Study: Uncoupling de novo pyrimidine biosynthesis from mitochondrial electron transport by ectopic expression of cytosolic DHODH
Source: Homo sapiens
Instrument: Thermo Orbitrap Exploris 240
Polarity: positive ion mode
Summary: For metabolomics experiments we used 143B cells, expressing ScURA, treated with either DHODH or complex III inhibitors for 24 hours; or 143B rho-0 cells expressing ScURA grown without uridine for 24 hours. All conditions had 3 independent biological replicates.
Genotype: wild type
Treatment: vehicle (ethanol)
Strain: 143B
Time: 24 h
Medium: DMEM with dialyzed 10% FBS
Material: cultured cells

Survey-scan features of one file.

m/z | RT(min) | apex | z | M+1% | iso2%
466.316 | 1.24 | 9.4e4 | - | - | -
874.786 | 1.24 | 8.7e4 | - | - | -
424.364 | 1.24 | 8.5e4 | - | - | -
424.270 | 1.24 | 8.4e4 | - | - | -
484.364 | 1.24 | 8.4e4 | - | - | -
500.359 | 1.24 | 7.5e4 | - | - | -
277.180 | 1.25 | 8.5e5 | 1 | 25 | -
442.316 | 1.25 | 3.8e5 | 1 | 30 | -
293.175 | 1.25 | 3.8e5 | - | - | -
262.144 | 1.25 | 2.9e5 | - | - | -
297.243 | 1.25 | 2.7e5 | - | - | -
295.227 | 1.25 | 2.2e5 | - | - | -
876.802 | 1.25 | 1.5e5 | 1 | 64 | -
400.306 | 1.25 | 1.1e5 | - | - | -
484.327 | 1.25 | 1.0e5 | - | - | -
483.379 | 1.25 | 1.0e5 | - | - | -
283.227 | 1.25 | 7.5e4 | - | - | -
279.159 | 1.27 | 9.1e5 | 1 | 19 | -
530.288 | 1.27 | 8.5e5 | 1 | 27 | -
344.243 | 1.27 | 7.6e5 | - | - | -
259.190 | 1.27 | 4.2e5 | 1 | 17 | -
295.210 | 1.27 | 2.8e5 | - | - | -
299.258 | 1.27 | 1.7e5 | - | - | -
269.248 | 1.27 | 1.5e5 | - | - | -
343.133 | 1.27 | 1.4e5 | - | - | -
548.335 | 1.27 | 1.2e5 | - | - | -
350.327 | 1.27 | 1.1e5 | - | - | -
309.170 | 1.27 | 1.0e5 | - | - | -
309.206 | 1.27 | 1.0e5 | - | - | -
370.295 | 1.27 | 7.0e4 | - | - | -
328.212 | 1.29 | 4.6e5 | 1 | 21 | -
246.152 | 1.29 | 4.1e5 | - | - | -
315.175 | 1.29 | 1.8e5 | - | - | -
556.304 | 1.29 | 1.3e5 | - | - | -
313.238 | 1.29 | 9.2e4 | - | - | -
395.243 | 1.30 | 3.0e5 | - | - | -
356.243 | 1.30 | 3.0e5 | - | - | -
359.164 | 1.30 | 1.6e5 | - | - | -
343.169 | 1.30 | 1.5e5 | - | - | -
499.374 | 1.30 | 1.4e5 | - | - | -
384.238 | 1.30 | 1.3e5 | - | - | -
848.771 | 1.30 | 1.2e5 | - | - | -
165.055 | 1.30 | 1.2e5 | - | - | -
415.212 | 1.30 | 1.0e5 | - | - | -
370.259 | 1.30 | 8.5e4 | - | - | -
257.190 | 1.30 | 8.0e4 | - | - | -
221.117 | 1.32 | 8.1e5 | 1 | 18 | -
397.259 | 1.32 | 6.6e5 | 1 | 22 | -
227.201 | 1.32 | 4.1e5 | - | - | -
267.172 | 1.32 | 3.0e5 | - | - | -
322.238 | 1.32 | 2.6e5 | - | - | -
430.280 | 1.32 | 1.6e5 | - | - | -
340.248 | 1.32 | 1.6e5 | - | - | -
203.107 | 1.32 | 1.5e5 | - | - | -
310.201 | 1.32 | 1.4e5 | - | - | -
299.185 | 1.32 | 1.3e5 | - | - | -
325.201 | 1.32 | 1.1e5 | - | - | -
358.259 | 1.32 | 1.0e5 | - | - | -
508.304 | 1.32 | 9.4e4 | - | - | -
458.312 | 1.32 | 8.5e4 | - | - | -
345.185 | 1.32 | 8.1e4 | - | - | -
415.289 | 1.33 | 4.6e5 | - | - | -
105.070 | 1.33 | 4.0e5 | - | - | -
149.023 | 1.33 | 3.9e5 | - | - | -
279.232 | 1.33 | 3.4e5 | - | - | -
367.132 | 1.33 | 3.2e5 | - | - | -
295.191 | 1.33 | 3.1e5 | - | - | -
281.175 | 1.33 | 2.7e5 | - | - | -
502.293 | 1.33 | 2.5e5 | - | - | -
408.223 | 1.33 | 2.3e5 | - | - | -
342.199 | 1.33 | 2.1e5 | - | - | -
445.233 | 1.33 | 2.1e5 | - | - | -
345.247 | 1.33 | 1.9e5 | - | - | -
330.228 | 1.33 | 1.8e5 | - | - | -
241.216 | 1.33 | 1.8e5 | - | - | -
554.288 | 1.33 | 1.8e5 | - | - | -
429.249 | 1.33 | 1.8e5 | - | - | -
342.264 | 1.33 | 1.7e5 | - | - | -
271.227 | 1.33 | 1.7e5 | - | - | -
400.281 | 1.33 | 1.7e5 | - | - | -
524.299 | 1.33 | 1.6e5 | - | - | -
524.335 | 1.33 | 1.5e5 | - | - | -
419.241 | 1.33 | 1.5e5 | - | - | -
253.144 | 1.33 | 1.4e5 | - | - | -
239.201 | 1.33 | 1.3e5 | - | - | -
446.275 | 1.33 | 1.3e5 | - | - | -
385.306 | 1.33 | 1.2e5 | - | - | -
228.232 | 1.33 | 1.2e5 | - | - | -
369.227 | 1.33 | 1.1e5 | - | - | -
257.150 | 1.33 | 1.0e5 | - | - | -
255.159 | 1.35 | 6.1e5 | - | - | -
259.169 | 1.35 | 4.7e5 | - | - | -
343.332 | 1.35 | 3.9e5 | 1 | 22 | -
369.170 | 1.35 | 3.9e5 | 1 | 32 | -
281.102 | 1.35 | 3.7e5 | - | - | -
272.186 | 1.35 | 3.5e5 | - | - | -
357.311 | 1.35 | 3.5e5 | - | - | -
269.211 | 1.35 | 3.0e5 | - | - | -
312.217 | 1.35 | 2.9e5 | - | - | -
342.228 | 1.35 | 2.9e5 | - | - | -
